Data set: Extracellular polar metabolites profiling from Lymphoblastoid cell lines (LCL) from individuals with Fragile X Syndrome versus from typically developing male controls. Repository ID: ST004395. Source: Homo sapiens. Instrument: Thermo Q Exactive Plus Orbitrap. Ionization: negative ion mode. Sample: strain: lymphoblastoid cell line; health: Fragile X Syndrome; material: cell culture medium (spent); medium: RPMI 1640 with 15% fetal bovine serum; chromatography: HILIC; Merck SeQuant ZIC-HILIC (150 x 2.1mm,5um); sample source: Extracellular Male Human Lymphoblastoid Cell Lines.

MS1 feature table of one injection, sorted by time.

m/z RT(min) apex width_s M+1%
108.032 11.96 5.1e4 12 -
236.870 11.96 5.0e4 81 -
253.084 11.96 4.9e4 15 -
218.068 11.96 4.9e4 12 -
269.116 11.96 4.8e4 13 -
164.065 11.96 4.7e4 16 -
119.043 11.96 4.5e4 10 -
79.029 11.96 4.4e4 18 -
126.018 11.96 4.3e4 15 -
201.089 11.96 4.2e4 10 -
159.113 11.99 1.7e5 20 -
156.894 11.99 5.2e4 47 -
223.073 12.03 5.7e4 22 -
158.054 12.03 5.1e4 12 -
164.071 12.06 7.1e4 9 -
228.931 12.06 6.5e4 63 -
129.091 12.11 2.0e5 277 -
96.976 12.11 1.4e5 80 -
117.927 12.13 4.0e5 19 -
150.066 12.13 2.7e5 13 -
115.075 12.13 2.4e5 297 -
160.062 12.13 1.0e5 15 -
158.071 12.13 7.4e4 13 -
199.073 12.13 6.9e4 16 -
132.039 12.13 5.1e4 15 -
176.057 12.13 5.1e4 7 -
172.051 12.13 5.0e4 16 -
136.948 12.13 4.9e4 54 -
126.030 12.13 4.9e4 29 -
218.104 12.13 4.4e4 10 -
136.039 12.13 4.3e4 12 -
149.035 12.13 4.1e4 13 -
95.979 12.16 2.1e5 70 -
136.891 12.21 3.2e5 6 -
135.894 12.21 1.1e5 10 -
133.013 12.21 5.3e4 6 -
162.959 12.23 1.3e5 73 -
180.957 12.23 6.1e4 44 -
153.030 12.23 4.8e4 12 -
143.107 12.25 2.6e5 92 -
135.944 12.25 4.7e4 226 -
91.029 12.28 4.0e5 9 -
140.964 12.28 5.5e4 67 -
122.966 12.30 5.8e4 77 -
110.999 12.30 4.8e4 80 -
272.883 12.33 1.1e5 74 -
176.941 12.35 6.3e4 48 -
323.146 12.35 5.8e4 19 10
485.199 12.35 4.8e4 16 19
237.871 12.45 9.5e4 80 -
234.872 12.45 7.6e4 85 -
115.919 12.50 5.1e4 26 -
176.082 12.52 4.2e4 20 -
121.028 12.55 3.2e5 312 -
81.044 12.55 2.9e5 93 -
185.090 12.55 6.9e4 19 -
243.081 12.55 5.0e4 16 -
118.003 12.55 5.0e4 9 -
79.029 12.55 4.4e4 13 -
230.075 12.55 1.1e5 22 5
94.003 12.57 1.0e5 10 -
120.019 12.57 8.6e4 29 -
135.030 12.57 8.6e4 16 -
287.039 12.57 4.5e4 19 -
148.062 12.57 4.5e4 13 -
104.024 12.57 4.5e4 16 -
188.093 12.57 4.2e4 34 -
115.014 12.57 4.2e4 7 -
313.186 12.60 1.2e5 16 15
213.089 12.60 1.0e5 62 -
147.030 12.60 9.6e4 12 -
117.020 12.60 8.4e4 13 -
178.061 12.60 7.8e4 20 -
159.030 12.60 7.6e4 25 -
199.073 12.60 7.3e4 26 -
174.078 12.60 7.2e4 26 -
107.036 12.60 6.4e4 7 -
142.040 12.60 6.2e4 23 -
143.035 12.60 5.6e4 31 -
217.072 12.60 5.6e4 12 -
177.041 12.60 5.1e4 25 -
220.083 12.60 4.5e4 6 -
149.035 12.60 4.4e4 23 -
132.038 12.60 4.4e4 9 -
176.057 12.60 4.2e4 25 -
151.061 12.60 4.2e4 16 -
117.045 12.60 4.2e4 23 -
265.057 12.62 1.0e5 17 4
203.088 12.62 6.5e4 20 -
143.107 12.67 2.8e5 29 -
203.057 12.67 6.6e4 20 -
218.068 12.67 4.5e4 20 -
170.046 12.67 4.3e4 25 -
150.066 12.69 2.1e5 31 -
196.062 12.69 9.0e4 38 -
199.062 12.69 7.8e4 33 -
146.054 12.69 6.5e4 62 -
147.055 12.69 4.5e4 15 -
155.035 12.74 6.0e4 35 -
127.075 12.77 4.1e4 96 -
118.003 12.77 4.1e4 10 -
89.013 12.89 8.6e4 7 -
225.089 12.89 8.6e4 3 -
226.073 12.89 7.2e4 4 -
255.100 12.89 5.8e4 3 -
182.046 12.89 5.5e4 12 -
301.051 12.89 5.3e4 15 -
223.073 12.89 4.8e4 4 -
185.046 12.89 4.4e4 13 -
149.035 12.89 4.4e4 9 -
315.045 12.89 4.7e4 12 -
154.946 12.91 6.1e4 35 -
172.957 12.96 1.7e5 36 -
489.158 12.96 5.0e4 29 -
293.063 12.98 1.4e5 36 -
369.187 12.98 4.5e4 26 -
132.085 13.01 2.5e5 10 -
213.084 13.01 8.0e4 33 -
271.081 13.03 7.7e4 27 -
131.076 13.03 4.1e4 12 -
95.979 13.06 2.3e5 70 -
173.095 13.06 1.3e5 17 -
173.114 13.06 5.3e4 9 -
132.078 13.06 5.2e4 14 -
154.061 13.08 1.1e5 27 -
273.030 13.08 9.9e4 22 -
164.115 13.08 4.7e4 214 -
584.324 13.08 9.9e4 16 -
347.216 13.10 3.4e5 17 17
565.294 13.10 1.4e5 20 -
94.003 13.10 6.8e4 6 -
236.100 13.10 6.5e4 20 -
543.296 13.10 6.1e4 19 38
211.029 13.10 4.8e4 23 -
445.193 13.10 4.5e4 22 -
91.029 13.13 3.8e5 7 7
174.101 13.13 2.8e5 22 -
96.976 13.13 1.6e5 54 -
695.440 13.13 1.4e5 14 33
619.305 13.13 6.3e4 19 -
143.035 13.13 5.0e4 23 -
199.073 13.13 5.0e4 22 -
169.051 13.13 4.6e4 20 -
185.046 13.13 4.3e4 20 -
121.028 13.15 3.3e5 55 -
522.331 13.15 1.1e5 16 18
129.091 13.20 2.1e5 70 -
196.089 13.20 4.7e4 32 -
173.117 13.20 4.7e4 14 -
91.029 13.22 4.2e5 6 -
94.003 13.22 8.3e4 7 -
162.030 13.22 4.7e4 20 -
180.077 13.22 4.3e4 10 -
178.059 13.25 2.3e5 35 -
391.180 13.25 1.0e5 30 -
115.075 13.27 2.5e5 51 -
235.079 13.30 1.5e5 25 -
151.061 13.30 4.4e4 16 -
253.077 13.32 6.4e4 17 -
301.051 13.35 6.7e4 19 -
315.045 13.37 4.2e4 18 -
91.029 13.39 3.9e5 7 -
96.976 13.42 1.3e5 6 -
114.933 13.49 2.1e5 137 -
112.936 13.51 1.0e5 16 -
158.071 13.56 6.5e4 39 -
158.035 13.56 6.4e4 20 -
229.084 13.56 6.2e4 6 -
182.046 13.56 5.3e4 20 -
232.084 13.56 5.0e4 3 -
215.093 13.56 4.5e4 12 -
220.083 13.56 4.1e4 6 -
187.119 13.61 1.2e5 19 -
143.107 13.64 3.2e5 51 9
96.976 13.64 1.4e5 19 -
136.051 13.66 4.0e5 20 -
120.056 13.66 3.0e5 20 -
150.066 13.66 2.2e5 39 -
172.062 13.66 1.8e5 16 -
94.003 13.66 1.4e5 7 -
190.073 13.66 1.1e5 16 -
117.020 13.66 8.7e4 6 -
147.030 13.66 8.6e4 6 -
205.072 13.66 7.3e4 16 -
135.030 13.66 7.0e4 35 -
132.019 13.66 6.7e4 15 -
176.046 13.66 6.5e4 18 -
199.062 13.66 6.4e4 13 -
169.051 13.66 5.9e4 18 -
199.073 13.66 5.9e4 16 -
178.061 13.66 5.9e4 10 -
172.051 13.66 5.9e4 4 -
155.035 13.66 5.7e4 13 -
151.061 13.66 5.7e4 10 -
176.057 13.66 5.2e4 13 -
137.046 13.66 5.0e4 9 -
149.035 13.66 4.7e4 18 -
170.046 13.66 4.6e4 15 -
94.040 13.66 4.4e4 12 -
253.084 13.66 4.3e4 5 -
143.035 13.66 4.3e4 12 -
176.082 13.66 4.3e4 18 -
148.062 13.66 4.2e4 7 -
190.061 13.66 4.2e4 9 -
160.062 13.69 9.4e4 18 -
98.035 13.69 8.7e4 12 -
84.019 13.69 5.3e4 12 -
79.029 13.69 5.0e4 26 -
123.030 13.69 4.4e4 12 -
150.066 13.73 1.9e5 15 -
74.992 13.73 1.6e5 118 -
220.083 13.73 4.3e4 3 -
118.008 13.76 4.5e4 66 -
143.107 13.81 2.9e5 9 -
96.976 13.88 1.6e5 9 -
96.968 13.93 4.1e5 98 -
91.029 13.95 3.2e5 9 -
146.054 14.03 4.2e4 22 -
176.057 14.05 5.0e4 7 -
176.941 14.08 5.9e4 161 -
118.950 14.12 4.6e4 108 -
143.107 14.15 2.8e5 20 -
158.071 14.17 4.4e4 12 -
150.066 14.20 2.4e5 18 -
74.023 14.20 1.9e5 155 -
96.976 14.20 1.5e5 22 -
135.030 14.20 8.1e4 26 -
137.046 14.20 6.6e4 6 -
177.041 14.20 5.9e4 7 -
211.073 14.20 4.5e4 23 -
133.065 14.20 4.4e4 134 -
143.035 14.20 4.1e4 16 -
91.029 14.32 3.6e5 6 -
117.020 14.32 5.1e4 9 -
74.992 14.42 1.7e5 95 -
159.067 14.49 4.1e5 19 -
175.062 14.49 3.9e5 15 -
107.024 14.49 3.5e5 18 -
93.008 14.49 3.3e5 10 -
108.019 14.49 3.3e5 10 -
147.067 14.49 3.1e5 13 -
150.066 14.49 3.1e5 32 -
124.050 14.49 2.9e5 15 -
162.066 14.49 2.8e5 12 -
189.077 14.49 2.7e5 19 -
149.046 14.49 2.7e5 10 -
187.062 14.49 2.7e5 10 -
160.051 14.49 2.6e5 12 -
202.073 14.49 2.5e5 16 -
172.062 14.49 2.4e5 10 -
173.046 14.49 2.3e5 12 -
119.024 14.49 2.2e5 13 -
144.056 14.49 2.2e5 10 -
133.040 14.49 2.1e5 10 -
198.078 14.49 2.1e5 10 -
177.077 14.49 2.0e5 15 -
164.046 14.49 1.9e5 9 -
116.024 14.49 1.9e5 10 -
146.035 14.49 1.8e5 20 -
201.078 14.49 1.7e5 15 -
214.073 14.49 1.7e5 12 -
216.089 14.49 1.7e5 12 -
146.071 14.49 1.7e5 12 -
135.055 14.49 1.6e5 15 -
188.057 14.49 1.5e5 10 -
184.062 14.49 1.5e5 10 -
158.046 14.49 1.5e5 6 -
228.089 14.49 1.4e5 4 -
174.066 14.49 1.4e5 10 -
166.061 14.49 1.3e5 10 -
205.072 14.49 1.3e5 10 -
212.094 14.49 1.3e5 6 -
147.030 14.49 1.3e5 6 -
120.019 14.49 1.2e5 19 -
191.057 14.49 1.2e5 12 -
199.062 14.49 1.2e5 10 -
158.035 14.49 1.1e5 12 -
178.061 14.49 1.1e5 15 -
160.062 14.49 1.1e5 15 -
196.062 14.49 1.1e5 12 -
159.030 14.49 1.1e5 13 -
213.089 14.49 1.0e5 20 -
135.030 14.49 1.0e5 10 -
169.051 14.49 1.0e5 10 -
200.057 14.49 1.0e5 26 -
138.030 14.49 9.9e4 19 -
142.040 14.49 9.9e4 10 -
204.088 14.49 9.7e4 10 -
200.093 14.49 9.7e4 23 -
203.057 14.49 9.6e4 10 -
185.046 14.49 9.5e4 6 -
232.084 14.49 9.4e4 4 -
155.035 14.49 9.4e4 6 -
89.013 14.49 9.3e4 13 -
135.019 14.49 9.1e4 10 -
176.046 14.49 9.1e4 31 -
172.051 14.49 9.0e4 10 -
94.003 14.49 9.0e4 10 -
158.071 14.49 8.8e4 6 -
225.089 14.49 8.8e4 10 3
240.089 14.49 8.7e4 3 -
199.073 14.49 8.6e4 10 -
230.104 14.49 8.4e4 3 -
134.071 14.49 8.4e4 19 -
162.078 14.49 8.3e4 12 -
133.059 14.49 8.2e4 34 -
203.093 14.49 8.1e4 26 -
162.030 14.49 8.0e4 13 -
156.056 14.49 7.9e4 20 -
193.072 14.49 7.8e4 18 -
165.077 14.49 7.8e4 16 -
229.084 14.49 7.7e4 3 -
132.019 14.49 7.6e4 10 -
191.093 14.49 7.6e4 12 -
241.084 14.49 7.5e4 4 -
177.041 14.49 7.4e4 10 -
243.100 14.49 7.4e4 4 -
255.100 14.49 7.3e4 4 -
237.089 14.49 7.3e4 3 -
230.068 14.49 7.1e4 3 -
219.088 14.49 6.9e4 10 -
211.073 14.49 6.8e4 12 -
143.035 14.49 6.8e4 6 -
218.068 14.49 6.8e4 9 -
151.061 14.49 6.7e4 13 -
217.073 14.49 6.7e4 13 -
244.084 14.49 6.7e4 3 -
117.045 14.49 6.6e4 10 -
137.046 14.49 6.5e4 9 -
212.057 14.49 6.5e4 4 -
135.066 14.49 6.4e4 19 -
182.046 14.49 6.2e4 12 -
176.082 14.49 6.2e4 16 -
176.057 14.49 6.1e4 12 -
267.100 14.49 6.1e4 3 -
149.035 14.49 6.0e4 18 -
258.100 14.49 6.0e4 4 -
190.061 14.49 5.8e4 12 -
242.104 14.49 5.7e4 3 -
104.024 14.49 5.7e4 7 -
215.093 14.49 5.6e4 12 -
223.073 14.49 5.6e4 3 -
126.030 14.49 5.4e4 23 -
79.029 14.49 5.3e4 9 -
182.056 14.49 5.3e4 9 -
215.068 14.49 5.2e4 7 -
220.083 14.49 5.2e4 9 -
246.099 14.49 5.2e4 4 -
188.093 14.49 5.2e4 10 -
227.105 14.49 4.8e4 3 -
141.029 14.49 4.6e4 9 -
172.070 14.49 4.6e4 13 -
153.066 14.49 4.3e4 20 -
227.068 14.49 4.3e4 3 -
110.071 14.49 4.3e4 40 -
153.030 14.49 4.2e4 18 -
197.057 14.49 4.2e4 7 -
199.133 14.56 4.7e4 89 -
95.979 14.59 2.2e5 111 -
74.989 14.64 4.2e4 188 -
96.976 14.68 1.5e5 35 -
117.020 14.68 4.2e4 6 -
94.003 14.71 6.5e4 10 -
210.078 14.78 1.4e5 13 -
172.051 14.78 8.6e4 12 -
226.073 14.78 8.2e4 3 -
240.089 14.78 7.2e4 3 -
115.029 14.78 7.1e4 10 -
243.100 14.78 7.0e4 3 -
190.062 14.78 6.0e4 12 -
232.084 14.78 5.9e4 9 -
197.082 14.78 5.7e4 10 -
239.105 14.78 5.6e4 3 -
223.073 14.78 5.1e4 4 -
207.088 14.78 5.0e4 18 -
212.057 14.78 4.9e4 12 -
253.084 14.78 4.8e4 3 -
251.105 14.78 4.3e4 4 -
224.094 14.78 4.3e4 12 -
227.105 14.78 4.1e4 4 -
143.107 14.83 3.1e5 60 -
156.056 14.86 8.5e4 18 -
190.073 14.88 1.3e5 54 -
193.072 14.88 6.3e4 28 -
217.073 14.88 6.1e4 13 -
143.035 14.88 6.0e4 13 -
176.057 14.88 5.3e4 10 -
182.046 14.88 5.2e4 13 -
170.046 14.88 4.8e4 12 -
149.054 14.88 4.7e4 28 -
148.062 14.88 4.6e4 13 -
79.029 14.88 4.5e4 9 -
132.039 14.88 4.4e4 10 -
82.028 14.90 3.1e5 50 -
150.030 14.90 1.2e5 19 -
152.045 14.90 1.1e5 7 -
94.003 14.90 9.5e4 7 -
115.075 14.95 2.8e5 120 -
134.894 15.00 2.6e5 114 -
78.958 15.05 2.1e5 6 -
